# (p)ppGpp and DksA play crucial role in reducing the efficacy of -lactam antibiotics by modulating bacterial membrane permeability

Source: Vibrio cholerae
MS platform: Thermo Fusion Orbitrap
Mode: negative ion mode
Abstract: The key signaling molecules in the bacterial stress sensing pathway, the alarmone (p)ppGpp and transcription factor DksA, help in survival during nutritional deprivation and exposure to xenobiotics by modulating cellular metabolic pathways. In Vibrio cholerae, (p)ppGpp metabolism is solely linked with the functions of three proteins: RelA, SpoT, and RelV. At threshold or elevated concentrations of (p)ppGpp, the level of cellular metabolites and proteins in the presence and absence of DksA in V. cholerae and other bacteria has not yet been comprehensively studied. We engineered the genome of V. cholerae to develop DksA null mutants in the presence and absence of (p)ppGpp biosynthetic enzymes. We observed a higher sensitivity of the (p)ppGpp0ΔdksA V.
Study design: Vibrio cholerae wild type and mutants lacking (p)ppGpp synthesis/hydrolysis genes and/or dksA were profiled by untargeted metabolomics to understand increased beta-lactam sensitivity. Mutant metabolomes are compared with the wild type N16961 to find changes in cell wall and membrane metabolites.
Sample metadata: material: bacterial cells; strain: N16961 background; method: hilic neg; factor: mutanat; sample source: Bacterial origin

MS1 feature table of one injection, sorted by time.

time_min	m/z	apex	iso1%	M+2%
1.62	388.6583	1.3e4	-	-
1.62	158.8466	1.2e4	-	-
1.62	335.0766	1.1e4	-	-
1.62	159.8451	1.1e4	-	-
1.62	710.3490	1.0e4	-	-
1.62	134.8647	9.7e3	-	-
1.62	181.0003	8.8e3	-	-
1.62	163.8393	8.6e3	-	-
1.62	780.2869	8.4e3	-	-
1.62	782.2844	5.9e3	-	-
1.62	344.2192	5.7e3	-	-
1.62	333.0981	5.5e3	-	-
1.62	358.1809	5.4e3	-	-
1.62	261.1281	5.1e3	-	-
1.62	158.9117	4.9e3	-	-
1.65	194.9059	5.5e4	-	-
1.65	115.9205	4.1e4	-	-
1.65	181.0506	3.8e4	-	-
1.65	186.8284	3.8e4	-	-
1.65	208.9346	3.7e4	-	-
1.65	222.9681	3.5e4	-	-
1.65	132.9000	3.3e4	-	-
1.65	130.8890	3.2e4	-	-
1.65	166.8348	2.9e4	-	-
1.65	128.8920	2.9e4	-	-
1.65	166.8365	2.7e4	-	-
1.65	164.8377	2.6e4	-	-
1.65	96.9219	2.3e4	-	-
1.65	166.9837	2.0e4	-	-
1.65	229.0289	1.9e4	-	-
1.65	100.9335	1.8e4	-	-
1.65	166.8605	1.7e4	-	-
1.65	210.9317	1.6e4	-	-
1.65	168.8319	1.5e4	-	-
1.65	136.8928	1.5e4	-	-
1.65	135.9709	1.4e4	-	-
1.65	329.1527	1.4e4	-	-
1.65	168.8575	1.3e4	-	-
1.65	132.8862	1.2e4	-	-
1.65	144.9233	1.2e4	-	-
1.65	231.0100	1.1e4	-	-
1.65	160.8435	1.1e4	-	-
1.65	245.0603	1.1e4	-	-
1.65	220.0286	1.0e4	-	-
1.65	114.9339	9.7e3	-	-
1.65	221.9706	8.6e3	-	-
1.65	257.1145	8.3e3	-	-
1.65	374.0874	7.7e3	-	-
1.65	279.1483	7.4e3	-	-
1.65	111.0080	7.3e3	-	-
1.65	157.0140	6.8e3	-	-
1.65	185.0568	6.7e3	-	-
1.65	116.0715	6.7e3	-	-
1.65	142.0508	6.5e3	-	-
1.65	338.1109	5.6e3	-	-
1.65	197.0568	5.3e3	-	-
1.68	112.8969	4.8e4	-	-
1.68	144.8696	3.2e4	-	-
1.68	87.0450	1.9e4	-	-
1.68	202.9605	1.4e4	-	-
1.68	148.8637	1.1e4	-	-
1.68	237.8349	1.0e4	-	-
1.68	173.0042	8.4e3	-	-
1.68	235.8378	7.3e3	-	-
1.68	170.9968	7.1e3	-	-
1.71	158.9390	5.0e4	-	-
1.71	146.8666	3.8e4	-	-
1.71	300.1931	1.5e4	-	-
1.71	310.0815	9.3e3	-	-
1.71	848.4708	8.9e3	-	-
1.74	185.0222	9.3e3	-	-
1.74	159.9391	7.5e3	-	-
1.77	148.9936	1.2e4	-	-
1.77	308.2364	1.2e4	-	-
1.77	949.7442	9.7e3	-	-
1.77	111.0087	8.7e3	-	-
1.77	114.8940	8.4e3	-	-
1.77	330.2037	7.3e3	-	-
1.79	166.0509	5.4e4	-	-
1.79	146.9965	3.3e4	-	-
1.79	112.0168	1.9e4	-	-
1.79	988.9875	9.3e3	-	-
1.82	202.0277	1.2e4	-	-
1.82	265.1326	5.4e3	-	-
1.85	161.0091	1.6e4	-	-
1.85	845.2356	7.9e3	-	-
1.85	168.0665	7.1e3	-	-
1.88	263.0442	5.2e4	-	-
1.88	843.7380	1.4e4	-	-
1.91	265.0413	1.7e4	-	-
1.91	685.3079	8.9e3	-	-
1.91	340.9462	7.1e3	-	-
1.94	265.1481	4.3e4	-	-
1.94	339.2001	3.9e4	-	-
1.94	947.7491	9.1e3	-	-
1.94	625.3288	7.8e3	-	-
1.97	949.2455	1.7e4	84	67
1.97	846.9797	1.2e4	-	-
2.00	300.0672	2.2e4	-	-
2.00	216.9055	1.9e4	-	-
2.00	700.9780	1.7e4	-	-
2.00	842.9854	1.6e4	-	-
2.00	840.7433	1.2e4	-	-
2.00	700.3122	1.2e4	-	-
2.00	506.6332	1.1e4	-	-
2.00	624.6620	1.1e4	-	-
2.00	919.5086	1.1e4	-	-
2.03	835.5104	3.4e4	-	-
2.03	800.6738	2.3e4	-	-
2.03	702.3095	1.6e4	-	-
2.03	842.7396	1.6e4	-	-
2.03	214.9085	1.5e4	-	-
2.03	818.3420	1.3e4	-	-
2.03	747.0044	1.1e4	-	-
2.03	984.9942	9.5e3	-	-
2.03	178.8429	9.4e3	-	-
2.06	478.2942	4.5e4	22	-
2.06	677.6655	3.3e4	-	-
2.06	730.6687	2.9e4	-	-
2.06	836.3428	1.7e4	-	-
2.06	947.5079	1.5e4	-	-
2.06	846.3144	1.4e4	-	-
2.06	924.3480	1.2e4	-	-
2.06	643.6613	1.1e4	-	-
2.06	339.9476	9.1e3	-	-
2.09	452.2785	4.8e4	-	-
2.09	697.3301	4.5e4	-	-
2.09	678.3309	3.2e4	-	-
2.09	801.3397	3.0e4	-	-
2.09	947.0085	2.6e4	-	-
2.09	820.3389	2.0e4	-	-
2.09	844.3173	1.9e4	-	-
2.09	702.9754	1.8e4	-	-
2.09	927.6769	1.8e4	-	-
2.09	483.3202	1.5e4	-	-
2.09	163.9021	1.5e4	-	-
2.09	161.9051	1.4e4	-	-
2.09	836.2591	1.4e4	-	-
2.09	786.0019	1.3e4	-	-
2.09	931.7607	1.3e4	-	-
2.09	747.6708	1.3e4	-	-
2.09	184.9858	1.2e4	-	-
2.09	781.0094	1.2e4	-	-
2.09	413.9804	1.2e4	-	-
2.09	839.7536	1.0e4	-	-
2.09	478.6604	9.5e3	-	-
2.09	904.2606	9.4e3	-	-
2.12	839.5042	4.2e4	-	-
2.12	892.0083	1.9e4	-	-
2.12	945.2610	1.8e4	-	-
2.12	834.5120	1.8e4	-	-
2.12	701.6437	1.7e4	-	-
2.12	837.2580	1.7e4	-	-
2.12	844.2375	1.6e4	-	-
2.12	870.6793	1.5e4	-	-
2.12	929.7637	1.5e4	101	-
2.12	943.3476	1.5e4	-	-
2.12	623.9960	1.5e4	-	-
2.12	925.0142	1.5e4	-	-
2.12	443.9904	1.5e4	-	-
2.12	890.0108	1.4e4	-	-
2.12	981.0131	1.3e4	-	-
2.12	586.6638	1.3e4	-	-
2.12	929.0084	1.3e4	-	-
2.12	988.3220	1.2e4	-	-
2.12	949.7448	1.1e4	-	-
2.12	979.6816	1.1e4	-	-
2.12	542.4947	1.1e4	-	-
2.12	691.3390	9.9e3	-	-
2.12	704.3067	9.4e3	-	-
2.12	986.9906	9.3e3	-	-
2.15	840.6692	3.7e4	-	-
2.15	436.4880	3.3e4	-	-
2.15	496.9939	3.2e4	-	-
2.15	445.3219	3.0e4	-	-
2.15	516.6584	2.8e4	-	-
2.15	640.9983	2.5e4	-	-
2.15	464.3208	2.4e4	-	-
2.15	463.6553	2.4e4	-	-
2.15	587.9952	2.2e4	-	-
2.15	491.4883	2.2e4	-	-
2.15	488.4929	2.2e4	-	-
2.15	305.9769	2.1e4	-	-
2.15	732.6658	2.1e4	-	-
2.15	496.3280	1.9e4	-	-
2.15	844.9830	1.8e4	-	-
2.15	841.7408	1.7e4	89	-
2.15	764.0075	1.7e4	-	-
2.15	492.4870	1.6e4	-	-
2.15	505.9673	1.5e4	-	-
2.15	428.9853	1.4e4	-	-
2.15	623.3303	1.4e4	-	-
2.15	352.9889	1.4e4	-	-
2.15	703.6406	1.3e4	-	-
2.15	817.6754	1.2e4	-	-
2.15	277.4782	1.1e4	-	-
2.15	696.9973	1.1e4	-	-
2.15	607.6597	1.1e4	-	-
2.15	443.3249	9.5e3	-	-
2.15	733.3315	9.2e3	-	-
2.15	870.0137	8.2e3	-	-
2.18	354.9861	5.3e4	-	-
2.18	407.9893	5.3e4	-	-
2.18	331.4800	5.0e4	-	-
2.18	979.3486	4.7e4	27	-
2.18	500.3222	4.0e4	-	-
2.18	659.3319	4.0e4	-	-
2.18	461.9910	3.9e4	58	-
2.18	676.3340	3.9e4	-	-
2.18	783.0062	3.8e4	73	108
2.18	481.3231	3.5e4	-	-
2.18	410.9848	3.2e4	-	-
2.18	732.0000	3.2e4	-	-
2.18	480.6574	3.1e4	-	-
2.18	481.9887	3.1e4	-	-
2.18	91.9665	2.9e4	-	-
2.18	357.9817	2.8e4	-	-
2.18	382.4862	2.7e4	-	-
2.18	358.9802	2.6e4	-	-
2.18	942.0165	2.5e4	-	-
2.18	437.4866	2.5e4	-	-
2.18	841.3352	2.2e4	-	-
2.18	731.3342	2.1e4	-	-
2.18	482.6544	2.0e4	-	-
2.18	657.3349	2.0e4	-	-
2.18	515.3270	2.0e4	-	-
2.18	605.6628	1.8e4	-	-
2.18	843.6514	1.7e4	-	-
2.18	110.9167	1.7e4	-	-
2.18	300.9842	1.7e4	-	-
2.18	409.3205	1.7e4	-	-
2.18	461.6584	1.6e4	-	-
2.18	434.4910	1.6e4	-	-
2.18	821.0045	1.5e4	-	-
2.18	554.6567	1.3e4	-	-
2.18	918.0109	1.3e4	95	-
2.18	514.9941	1.2e4	-	-
2.18	662.6605	1.2e4	-	-
2.18	840.2520	1.2e4	-	-
2.18	948.7463	1.1e4	-	-
2.18	787.6658	1.0e4	-	-
2.18	291.2099	9.7e3	-	-
2.18	835.7605	9.3e3	-	-
2.21	980.0143	5.4e4	-	-
2.21	659.9976	4.1e4	-	-
2.21	978.6831	3.8e4	-	-
2.21	553.3255	2.9e4	-	-
2.21	874.6736	2.4e4	-	-
2.21	786.3347	2.3e4	-	-
2.21	838.3398	2.2e4	-	-
2.21	877.7593	2.0e4	70	-
2.21	819.6733	1.9e4	-	-
2.21	479.3260	1.8e4	-	-
2.21	698.6615	1.8e4	-	-
2.21	890.5104	1.7e4	99	-
2.21	928.3425	1.4e4	-	-
2.21	841.5020	1.4e4	141	-
2.21	948.0075	1.4e4	-	-
2.21	769.3327	1.3e4	-	-
2.21	365.2466	1.3e4	-	-
2.21	625.9931	1.1e4	-	-
2.21	979.0154	1.0e4	-	-
2.21	176.8433	8.3e3	-	-
2.24	981.3458	5.3e4	21	-
2.24	980.6801	4.9e4	28	61
2.24	692.6704	4.2e4	28	-
2.24	658.6662	4.2e4	-	-
2.24	982.0113	4.1e4	-	-
2.24	676.9997	4.0e4	-	-
2.24	218.9409	3.8e4	-	-
2.24	766.0042	3.2e4	-	-
2.24	834.6782	3.2e4	110	-
2.24	552.6598	3.2e4	-	-
2.24	873.3423	3.0e4	-	-
2.24	660.6633	2.9e4	-	-
2.24	517.3241	2.8e4	-	-
2.24	551.3286	2.5e4	-	-
2.24	782.3408	2.5e4	-	-
2.24	220.9379	2.5e4	-	-
2.24	678.9967	2.4e4	-	-
2.24	127.0162	2.2e4	-	-
2.24	927.0119	2.1e4	-	-
2.24	837.7570	2.0e4	112	-
2.24	675.0030	1.9e4	-	-
2.24	836.7587	1.8e4	-	-
2.24	661.9947	1.8e4	-	-
2.24	804.0027	1.8e4	-	-
2.24	642.9955	1.7e4	-	-
2.24	513.9957	1.6e4	-	-
2.24	604.9973	1.6e4	-	-
2.24	570.9929	1.5e4	-	-
2.24	728.6717	1.5e4	-	-
2.24	819.0080	1.4e4	-	-
2.24	876.7610	1.4e4	120	-
2.24	518.6556	1.4e4	81	-
2.24	549.9969	1.3e4	-	-
2.24	749.0017	1.2e4	-	-
2.24	543.4930	1.2e4	-	-
2.24	424.2474	1.2e4	-	-
2.24	750.3331	1.1e4	-	-
2.24	946.6753	1.1e4	-	-
2.24	804.6683	1.1e4	-	-
2.24	984.6754	9.5e3	-	-
2.27	783.6720	4.4e4	-	-
2.27	784.3378	4.3e4	-	-
2.27	942.5153	3.9e4	93	-
2.27	766.6698	3.9e4	-	-
2.27	730.0031	3.5e4	41	-
2.27	551.9940	3.2e4	-	-
2.27	872.6766	3.0e4	-	-
2.27	768.0016	2.9e4	-	-
2.27	802.0055	2.4e4	-	-
2.27	692.0045	2.3e4	-	-
2.27	871.3449	2.3e4	-	-
2.27	803.3369	2.3e4	-	-
2.27	642.3301	2.2e4	-	-
2.27	661.3290	2.1e4	-	-
2.27	925.6797	2.0e4	-	-
2.27	838.7555	2.0e4	91	-
2.27	606.9945	1.6e4	-	-
2.27	876.0046	1.6e4	-	-
2.27	944.7617	1.5e4	-	-
2.27	447.3188	1.5e4	-	-
2.27	487.4941	1.4e4	-	-
2.27	987.6566	1.3e4	-	-
2.27	821.6699	1.3e4	-	-
2.27	799.3427	1.2e4	-	-
2.27	749.6673	1.1e4	-	-
2.27	962.3462	9.7e3	-	-
2.27	879.2561	9.6e3	-	-
2.27	904.7600	9.6e3	-	-
2.27	699.3273	8.9e3	-	-
2.27	844.7360	8.2e3	-	-
2.27	932.7590	7.9e3	140	-
2.30	497.6595	5.2e4	-	-
2.30	96.9874	4.9e4	-	-
2.30	355.9845	4.7e4	-	-
2.30	463.9880	4.3e4	-	-
2.30	411.9835	4.1e4	-	-
2.30	250.9766	3.8e4	-	-
2.30	489.4913	3.8e4	-	-
2.30	408.9877	3.6e4	-	-
2.30	246.9824	3.6e4	-	-
2.30	435.4894	3.5e4	-	-
2.30	500.9879	3.1e4	-	-
2.30	697.9960	3.1e4	-	-
2.30	658.0005	2.9e4	-	-
2.30	490.4897	2.9e4	-	-
2.30	834.0128	2.8e4	-	-
2.30	383.4848	2.8e4	-	-
2.30	479.9916	2.7e4	-	-
2.30	641.6640	2.6e4	-	-
2.30	675.6681	2.6e4	-	-
2.30	299.9857	2.5e4	-	-
2.30	606.3284	2.4e4	-	-
2.30	275.4812	2.4e4	-	-
2.30	276.4797	2.3e4	-	-
2.30	550.6627	2.2e4	-	-
2.30	444.6561	2.2e4	-	-
2.30	764.6726	2.1e4	35	-
2.30	427.6539	2.1e4	-	-
2.30	438.4850	2.1e4	-	-
2.30	977.3516	2.0e4	-	-
2.30	446.6531	2.0e4	-	-
2.30	729.3376	1.9e4	-	-
2.30	588.6607	1.9e4	-	-
2.30	781.6755	1.8e4	-	-
2.30	428.3198	1.8e4	-	-
2.30	587.3295	1.6e4	-	-
2.30	304.9783	1.5e4	-	-
2.30	945.7606	1.5e4	98	-
2.30	408.6549	1.5e4	-	-
2.30	976.6858	1.4e4	-	-
2.30	892.5078	1.4e4	78	-
2.30	458.9955	1.3e4	-	-
2.30	514.6615	1.3e4	-	-
2.30	763.3416	1.3e4	-	-
2.30	405.9922	1.2e4	-	-
2.30	568.9968	1.1e4	-	-
2.30	519.3216	9.9e3	-	-
2.30	429.6510	9.7e3	-	-
2.30	917.5105	8.4e3	-	-
2.33	248.9795	5.4e4	-	-
2.33	945.5109	5.4e4	104	-
2.33	112.9854	5.2e4	-	-
2.33	515.9928	4.7e4	39	79
2.33	327.4859	3.9e4	-	-
2.33	302.9813	3.4e4	-	-
2.33	874.0079	3.4e4	-	-
2.33	767.3355	3.3e4	-	-
2.33	765.3384	3.2e4	-	-
2.33	978.0172	3.2e4	-	-
2.33	785.6690	3.0e4	-	-
2.33	872.0100	3.0e4	-	-
2.33	199.9702	2.8e4	-	-
2.33	553.9910	2.7e4	-	-
2.33	445.9875	2.6e4	-	-
2.33	802.6714	2.5e4	-	-
2.33	332.4785	2.4e4	-	-
2.33	381.4877	2.1e4	-	-
